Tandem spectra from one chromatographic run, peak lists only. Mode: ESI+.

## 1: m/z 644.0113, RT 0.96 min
85.0264:6 112.0579:10 113.0265:6 130.1086:5 154.0490:5 171.0748:10 181.0824:6 187.0719:6 210.1171:10 211.1449:7 214.1058:11 217.1198:6 226.1064:6 232.1198:21 234.0648:6 242.1081:8 245.1182:9 255.1476:8 260.1226:15 273.1154:5 290.1233:10 312.1666:10 325.1469:8 336.0756:6 336.1815:8 349.1690:6 375.2170:7 380.1198:7 383.9879:6 397.1747:6 408.0994:6 480.2537:7 531.0819:6 641.3357:100 642.3274:20 642.3682:11

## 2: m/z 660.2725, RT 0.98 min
86.0962:4 97.0285:19 115.0351:4 129.1071:4 133.0488:6 136.0389:5 136.0606:6 152.0576:4 200.1261:11 201.1333:6 210.1181:10 218.0338:4 218.1393:19 228.1208:12 229.0686:15 229.1238:5 244.1272:6 246.1328:100 247.1340:13 252.1261:8 258.1131:6 264.1416:20 332.1636:4 378.1829:13 394.1883:5 394.2611:4 428.7978:4 444.1846:5 492.2099:5 510.2226:6 511.2211:4 527.1833:4 557.2165:4 566.6088:5 643.2612:5 658.2856:4

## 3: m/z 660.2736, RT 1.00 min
97.0282:20 115.0408:5 132.1043:4 133.0544:4 136.0613:3 140.1146:3 171.0759:4 184.1267:3 200.1283:20 210.1113:6 211.0591:5 213.0911:5 218.1406:14 219.1446:5 228.1226:12 246.1340:100 247.1347:14 264.1502:10 269.0457:3 286.1418:4 327.1395:3 329.1196:3 344.6756:3 378.1820:14 389.0454:3 523.7358:5 642.2781:5

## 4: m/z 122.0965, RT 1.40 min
77.0387:47 79.0543:63 80.0564:6 95.0495:17 103.0543:65 104.0587:5 105.0450:16 105.0699:100 106.0737:15

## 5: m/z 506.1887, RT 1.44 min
84.0781:11 86.0611:62 121.0647:12 126.0521:16 136.0682:13 136.9666:11 143.0834:27 144.0885:23 147.1116:13 169.9073:15 171.0771:78 178.0872:11 184.0562:12 197.1073:11 205.0791:32 209.1214:12 217.0813:13 242.1187:37 263.9259:15 283.1414:12 297.1197:15 300.1145:13 305.0498:11 312.8749:11 318.1281:100 319.1320:17 325.0872:18 344.0146:12 356.1712:15 357.1413:11 364.2446:12 383.1904:12 384.6518:12 405.1664:12 415.1764:15 461.1008:11

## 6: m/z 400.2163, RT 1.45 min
115.9592:19 127.0862:100 129.1050:15 130.0506:12 133.0515:15 136.0620:12 136.0834:12 141.1049:15 144.0644:14 148.0788:16 154.0534:13 155.0812:44 160.0467:16 164.1195:14 169.0982:31 169.1358:28 189.0868:15 225.1648:22 226.1205:53 226.1608:13 237.1344:20 241.0898:14 242.1056:14 244.1322:86 245.0851:14 245.1166:64 246.1077:12 255.1400:13 297.1925:20 303.2178:14 324.1320:20 353.1340:13 356.1876:13 358.1731:13 371.2390:14 389.1502:13

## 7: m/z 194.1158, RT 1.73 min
78.0431:6 81.9593:6 82.9325:6 85.0368:6 91.0548:6 93.0355:6 94.0277:5 98.0630:7 98.9831:7 103.0530:4 107.0489:43 108.0532:6 115.9401:4 118.9232:12 129.0715:5 135.0453:100 136.9266:5 149.0667:5 152.9054:8 154.9473:6 155.0013:6 161.0125:3 168.9219:6 168.9787:5 188.9234:8 192.0726:5

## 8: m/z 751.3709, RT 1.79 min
110.0758:14 114.0648:7 129.0504:7 136.0459:8 141.0738:9 147.1114:7 189.0949:16 204.1343:8 244.1662:41 301.1894:25 341.1544:8 352.1615:7 373.2477:10 380.1642:14 424.2097:9 433.2155:9 441.1859:9 451.0855:8 456.1635:12 469.2775:11 479.9398:9 488.1339:9 511.2459:7 544.0790:15 582.5115:7 585.0045:8 597.3243:8 622.0178:13 631.6072:9 644.2867:9 690.4110:7 704.3100:7 705.9828:10 729.9286:11 731.7987:10 751.3732:100

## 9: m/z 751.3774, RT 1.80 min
116.0770:11 129.0999:8 189.0874:24 199.0857:11 211.0621:8 244.1655:20 283.0513:12 283.0996:10 301.1898:33 311.1449:10 389.1960:11 395.1566:10 423.0895:10 451.1995:8 459.2172:11 470.2814:8 497.0961:10 501.0923:9 515.5751:10 526.2994:8 537.1857:11 540.0120:15 551.9464:9 554.8007:12 578.1853:10 580.8988:10 581.0334:8 584.9497:8 624.7184:10 639.2946:9 650.2797:9 692.1888:11 699.2470:10 700.2947:8 713.9375:10 751.3729:100

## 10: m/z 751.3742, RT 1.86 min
120.0804:10 134.0390:8 171.0755:7 189.0815:9 198.1307:9 226.1162:8 227.1159:9 231.0304:8 237.0840:8 244.1669:36 270.1938:7 283.1090:17 292.1729:9 300.1089:8 301.1891:10 352.1651:20 355.1483:8 361.0338:9 380.1555:15 430.2204:8 433.1837:8 447.1210:8 451.2123:10 469.2746:23 484.8708:8 509.2117:8 566.8138:8 576.7772:9 620.0622:8 622.5843:8 681.6144:8 684.2577:9 690.0815:8 691.0795:9 712.9371:10 751.3743:100

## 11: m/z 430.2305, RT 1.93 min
84.0787:9 86.0575:10 96.0498:13 106.0517:13 116.0727:12 127.0882:35 129.1043:13 131.0565:12 145.0625:12 155.0815:100 180.0784:12 183.1499:33 189.0885:28 192.0350:10 213.1528:11 214.1152:18 215.0634:9 220.1096:10 227.1048:11 228.0956:11 230.9801:10 234.0511:9 243.1012:13 246.1565:12 251.1468:9 260.1904:9 265.1601:12 272.0775:11 278.9419:12 280.1154:11 285.1786:13 323.3261:10 325.0821:12 326.1789:11 349.1934:13 365.1448:10

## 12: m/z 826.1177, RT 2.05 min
146.0588:5 188.0709:33 189.0745:8 205.0970:12 622.0284:100 623.0284:12 624.0231:3

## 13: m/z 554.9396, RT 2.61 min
86.0966:57 102.0562:28 116.0685:21 119.0187:20 120.0797:36 127.0853:32 129.0649:20 129.1012:100 132.0666:24 136.0625:29 155.0821:63 171.0749:42 189.0861:35 201.1218:22 211.1420:35 215.1372:30 229.1554:52 241.1268:19 281.1345:26 284.1226:20 325.1886:38 376.6559:26 388.1711:19 392.1386:21 410.2238:19 420.1985:19 423.2394:21 426.2076:22 435.5317:19 453.2142:21 475.2235:19 475.7276:22 497.2617:18 504.7452:23 553.3376:45 554.9380:63

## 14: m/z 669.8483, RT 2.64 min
86.0956:30 110.0723:25 120.0834:14 129.1043:15 155.0784:13 171.0769:16 173.0955:13 177.1049:14 188.1056:14 189.0880:17 209.0085:15 217.1351:16 229.1548:100 230.1604:14 243.1534:16 261.1366:12 270.1735:13 271.0986:13 298.1540:12 308.0781:17 313.1328:12 315.1747:14 341.1824:13 346.2325:13 351.1667:13 356.2015:13 398.2007:15 399.2222:77 400.2292:24 401.2328:12 412.2590:18 418.2422:12 442.7109:18 450.2177:12 467.2289:22 668.3115:17

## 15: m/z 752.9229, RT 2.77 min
86.0951:15 110.0692:22 120.0819:15 211.1419:11 215.1389:100 230.1129:15 298.1824:15 301.1613:14 323.1777:14 340.1612:32 344.1921:28 347.1252:12 349.1783:11 361.1828:13 365.2163:15 391.2346:15 408.2403:11 425.2485:12 435.2153:10 450.2601:11 453.2416:33 454.2487:16 466.1852:16 523.2584:11 537.2966:15 593.3496:10 600.7274:11 635.3480:30 636.3438:14 638.3497:27 638.3896:14 639.3451:13 640.3637:11 653.3569:41 654.3733:39 725.3647:13

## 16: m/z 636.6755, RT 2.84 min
84.0435:3 86.0966:4 102.0551:6 115.0882:7 129.1023:3 201.1270:3 226.1228:7 228.1359:3 244.0970:3 249.0998:3 266.1291:7 322.1813:4 323.1492:6 325.0639:4 331.1003:9 331.1744:4 355.1625:7 395.6989:8 408.2370:4 435.2705:8 436.2310:24 437.2374:9 445.2312:5 483.1151:3 633.1772:100 634.1810:53

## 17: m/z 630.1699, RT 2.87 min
86.1014:6 102.0484:5 129.0545:9 133.0599:5 143.0818:5 153.0195:8 179.1177:5 225.0467:6 229.1240:5 229.1530:7 283.1405:8 286.1793:4 292.0610:6 303.0875:69 304.0916:13 316.0757:4 325.0719:25 331.0987:100 337.0532:6 348.0695:5 375.1634:6 377.0521:6 398.2104:4 424.2626:5 432.1759:4 456.2515:5 476.1117:15 479.1353:5 483.1229:21 487.1322:8 491.7423:5 503.0827:5 520.7581:4 521.0828:7 557.1406:5 628.2922:6

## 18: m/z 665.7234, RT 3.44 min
84.0456:17 86.0965:60 118.0804:14 136.0735:32 185.1569:10 197.1292:14 211.1433:21 211.9874:12 230.1155:21 231.1708:100 249.1588:30 258.1138:23 277.1506:29 278.9496:10 292.1270:21 326.1782:13 342.1980:21 355.1587:12 369.2507:12 405.2133:51 406.2199:22 421.1632:15 441.3007:12 458.2501:13 499.5995:11 506.2480:13 512.2754:11 512.3140:17 534.2562:44 535.2540:23 550.2869:12 559.8369:20 580.0027:11 601.8763:16 616.3726:11 655.3663:16

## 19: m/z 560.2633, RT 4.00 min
86.0973:2 147.1228:2 185.1676:2 193.0506:2 200.8993:1 211.0114:1 226.0210:1 258.1458:1 278.9586:1 279.0197:2 340.0898:2 349.1604:2 373.1686:1 408.1973:2 410.8349:1 412.8482:1 422.8536:2 444.0254:1 448.2377:1 461.2065:1 492.1686:2 496.1429:2 504.2035:1 516.1881:1 524.2631:1 536.2468:1 541.2554:1 542.1689:1 542.3071:1 554.2402:3 555.2458:1 557.2432:1 558.2461:6 560.2651:100

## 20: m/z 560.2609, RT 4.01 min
90.9746:5 110.0724:7 190.0109:5 206.9290:5 209.9997:7 231.0996:5 232.8917:5 236.1241:10 242.0090:4 253.1688:6 274.0695:5 286.9148:6 332.9935:4 340.1868:5 353.1941:6 360.1794:5 392.1364:7 400.8689:4 419.0072:6 427.2163:4 433.9849:6 436.8381:4 437.0439:6 445.0648:4 480.2404:4 484.2908:8 494.8185:6 503.2697:7 523.1988:4 557.2404:6 558.2250:6 560.2638:100

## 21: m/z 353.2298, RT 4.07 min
80.9483:9 89.0419:11 97.0310:5 105.0701:7 110.9769:9 130.1013:11 147.9701:14 158.0586:14 164.9933:10 171.1082:14 173.0219:9 175.0714:8 178.8993:13 179.1071:9 202.0032:13 222.0237:13 231.9869:8 235.1324:9 245.0585:12 245.1484:7 250.9357:11 275.2008:12 285.9504:7 289.8856:9 303.1297:10 308.8932:9 318.2220:7 324.0179:7 353.2304:100

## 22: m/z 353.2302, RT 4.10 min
84.0838:8 107.0874:7 129.0701:10 135.1143:9 136.9213:9 136.9883:9 139.0630:12 140.0639:8 160.1252:13 166.0923:7 168.9719:6 177.1273:10 180.0038:9 183.1124:8 193.0343:7 194.9998:8 207.1353:10 209.0738:8 211.0452:11 211.1453:9 213.1590:6 214.1375:10 229.9256:12 233.1925:8 238.0659:8 247.0979:7 248.9172:7 254.1951:7 261.1237:6 271.2008:8 274.8452:7 290.1187:8 301.0212:8 326.8470:7 332.8691:10 353.2287:100

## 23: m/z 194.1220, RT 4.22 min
105.0652:5 107.0477:31 108.0547:11 113.9409:7 120.0430:7 134.8611:5 135.0446:100 152.0727:7 168.9236:8 187.0092:9 194.1213:7

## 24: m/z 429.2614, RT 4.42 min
90.9764:15 95.0817:13 118.9721:10 131.0866:12 160.9232:12 163.0034:14 163.0697:5 176.0740:18 203.1122:13 243.1764:13 247.9623:9 253.0758:8 281.0869:7 297.1828:10 300.8057:12 307.2461:12 334.7925:13 357.9309:9 358.1163:16 358.9548:9 371.1496:7 384.8625:13 397.8418:6 429.2577:100

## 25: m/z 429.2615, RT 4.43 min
109.0994:8 149.1323:4 187.0635:8 187.0958:6 207.0248:4 212.0752:4 226.9422:5 227.1322:5 234.9545:4 259.1164:5 268.9027:5 281.0977:5 283.0944:8 314.8225:7 324.9085:5 336.2377:7 351.0070:9 353.2498:4 370.9933:5 372.2593:8 396.0770:6 412.0164:8 429.2651:100

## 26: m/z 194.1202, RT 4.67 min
90.9031:4 99.9487:4 107.0490:53 108.0530:7 109.0408:7 119.0869:5 125.0951:7 135.0446:100 136.0475:13 137.0504:5 146.9179:7 148.0885:5 150.0947:5 169.0221:5 170.9130:5 188.9260:9 194.1224:4

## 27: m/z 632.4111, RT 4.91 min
245.1527:3 337.2545:4 355.2639:100 356.2668:25 373.2747:27 374.2763:8 410.2556:6 428.2703:4 431.2776:26 432.2840:5 447.2433:14 448.2421:4 449.2854:3 465.2520:27 466.2570:10 483.2612:5

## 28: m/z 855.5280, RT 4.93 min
211.0639:4 300.1440:4 373.2756:4 431.2839:10 432.2818:7 445.2357:4 447.2465:27 447.7385:4 448.1816:3 448.2455:7 451.1951:4 453.2136:5 453.2601:20 455.2650:5 465.2565:66 466.2538:14 468.9934:3 476.7895:4 483.2583:12 521.2579:4 523.6573:4 547.1735:4 620.1261:4 641.3119:4 651.4007:4 659.3130:4 713.7964:3 741.1120:3 758.0475:4 759.4601:4 778.8154:3 785.2760:4 809.7879:3 837.5319:3 838.5146:3 855.5247:100

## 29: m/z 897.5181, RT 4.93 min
80.9457:3 277.1359:4 355.2622:7 431.2794:9 453.2634:17 454.2556:4 465.2500:5 484.7771:4 489.2364:100 490.2413:22 491.2347:29 492.2360:7 861.5200:3 862.5608:3

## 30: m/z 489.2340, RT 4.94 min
80.9492:23 82.9467:8 95.0867:5 115.9993:7 148.0609:6 179.0327:5 207.1391:5 209.1290:14 213.1616:7 218.1615:6 227.1451:7 246.1968:5 255.2015:7 297.0362:6 319.2468:11 337.2348:6 338.2537:5 339.1761:6 349.2017:6 355.2508:6 391.1772:5 393.2094:5 398.0788:5 431.2756:100 432.2811:12 433.2395:17 433.2911:10 434.2494:11 447.2375:20 449.2891:7 453.2514:15 454.2535:18 465.2529:45 466.2556:11 483.2659:30 484.2619:7

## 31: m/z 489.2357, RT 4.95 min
80.9477:68 82.9473:16 97.0922:10 106.0738:9 109.0682:10 185.1350:10 213.1653:8 215.1815:9 219.0647:12 219.1689:9 232.1833:7 235.0897:8 235.7778:10 267.0901:7 289.1184:8 306.1379:11 307.0622:8 380.2042:8 411.2190:22 429.2300:12 430.7663:13 431.2773:100 432.2900:11 433.2362:32 433.2934:9 434.2349:8 437.2557:8 439.7322:11 447.2418:72 447.7492:9 453.2659:48 454.2645:18 465.2521:93 466.2589:17 483.2641:26 489.2313:10

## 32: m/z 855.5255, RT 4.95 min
136.0740:6 173.1273:6 174.0913:7 224.1519:5 336.9864:5 351.2013:6 355.2643:12 414.3168:7 416.2290:6 427.2744:6 431.2768:23 432.2941:18 447.2444:38 447.7312:8 448.1838:9 448.2418:21 449.2899:6 451.2314:8 453.2589:8 465.2567:63 466.2571:18 467.2440:7 483.2623:28 484.2684:14 521.2646:8 598.6312:9 598.8273:12 604.8224:6 642.3113:6 705.8039:6 710.1556:9 711.2256:5 794.4698:6 798.7838:6 801.1462:6 855.5367:100

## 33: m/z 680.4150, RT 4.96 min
90.9800:11 104.1071:8 157.9747:9 209.1557:8 213.1627:8 226.8981:11 245.1492:13 261.1824:7 328.1175:8 355.2633:100 356.2477:9 356.2703:14 373.2763:16 374.2843:15 401.2496:10 411.1883:8 429.7808:10 431.2656:7 447.2508:21 448.2200:9 449.2378:11 449.7482:7 456.2354:14 465.2596:64 467.2628:10 505.1925:8 511.2067:8 522.6096:7 529.1316:7 531.1928:9 534.2109:7 545.2225:11 565.6508:7 596.3471:11 636.1448:9 641.5608:7

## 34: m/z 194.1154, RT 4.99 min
99.0374:10 107.0496:79 107.9533:4 118.9148:8 134.0583:13 135.0448:100 138.0689:8 149.0719:7 150.9379:8 168.9275:8 171.9616:11 188.9260:8 194.1172:8

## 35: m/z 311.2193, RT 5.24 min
84.0809:5 84.9636:7 95.0497:6 99.9875:5 111.0795:6 120.0582:5 121.0626:7 128.9277:5 143.0792:8 149.1365:5 156.8915:5 163.0732:4 186.8554:3 186.9182:6 194.9634:8 204.9272:3 208.9031:6 211.0282:4 213.0419:4 214.0938:7 222.9183:8 226.1333:10 248.9145:5 277.0901:3 309.1348:4 311.2190:100

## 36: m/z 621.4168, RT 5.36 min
125.9896:12 204.9787:11 245.9358:7 247.9995:4 254.9272:6 267.9401:9 269.9423:5 289.9450:6 291.9418:4 292.9291:6 309.9526:5 311.9508:7 331.9566:12 333.9603:5 351.9630:15 352.9466:4 353.9542:8 393.9737:36 395.9627:8 413.9772:12 415.9732:15 416.9498:6 416.9805:5 455.9864:19 457.9887:13 475.9949:22 477.9902:41 478.9668:4 478.9946:7 496.0045:6 538.0164:6 540.0065:100 541.0047:17 558.0157:43 559.0139:7 621.4116:14

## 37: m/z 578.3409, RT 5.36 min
90.9793:13 115.9602:12 251.1219:7 266.9770:13 314.9944:10 324.8719:8 326.9158:8 330.0096:8 342.8690:10 345.2974:8 347.8833:8 348.9218:10 352.8583:8 360.8093:7 370.8791:6 394.2774:8 395.2595:10 408.8192:9 431.2778:11 448.2127:9 453.2544:8 454.2644:7 460.9523:13 469.7442:9 486.2999:8 494.8958:7 518.9215:8 521.9939:10 522.2548:5 561.3436:9 578.3467:100

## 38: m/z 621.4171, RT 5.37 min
206.9698:3 268.9856:3 270.9782:6 287.9537:7 289.9436:6 290.9314:6 309.9495:3 331.9537:11 333.9481:5 351.9576:8 352.9461:5 353.9504:5 373.9618:7 393.9711:17 413.9765:14 415.9708:16 434.9631:3 455.9836:11 457.9858:7 475.9928:20 477.9904:39 478.9808:3 494.0130:4 540.0074:100 541.0137:11 542.0168:3 558.0175:34

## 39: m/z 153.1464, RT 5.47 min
98.0634:100 110.0353:43 125.1124:92 125.9607:96

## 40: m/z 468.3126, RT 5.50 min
91.0528:10 91.0917:5 104.1059:22 124.9983:7 133.9803:5 158.9665:6 174.1591:10 178.8971:8 184.0749:100 198.0834:5 211.0391:5 225.1664:6 248.8943:6 262.9187:4 267.8902:5 268.1642:6 285.2466:5 317.0497:5 357.1906:7 360.7715:3 383.8089:7 388.9712:7 391.2236:4 397.8622:7 407.2124:6 411.1732:8 413.2777:12 415.8316:8 434.9034:5 435.2542:12 447.1643:3 447.2405:14

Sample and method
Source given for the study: multiple bacteria species
Acquired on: maXis
Time: 72 h anaerobic incubation
Strain: Lachnospiraceae sp. 2_1_58FAA
Material: bacterial culture
Extract: methanol
Method: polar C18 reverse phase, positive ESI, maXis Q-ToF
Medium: fecal culture medium with bile salts
Dataset: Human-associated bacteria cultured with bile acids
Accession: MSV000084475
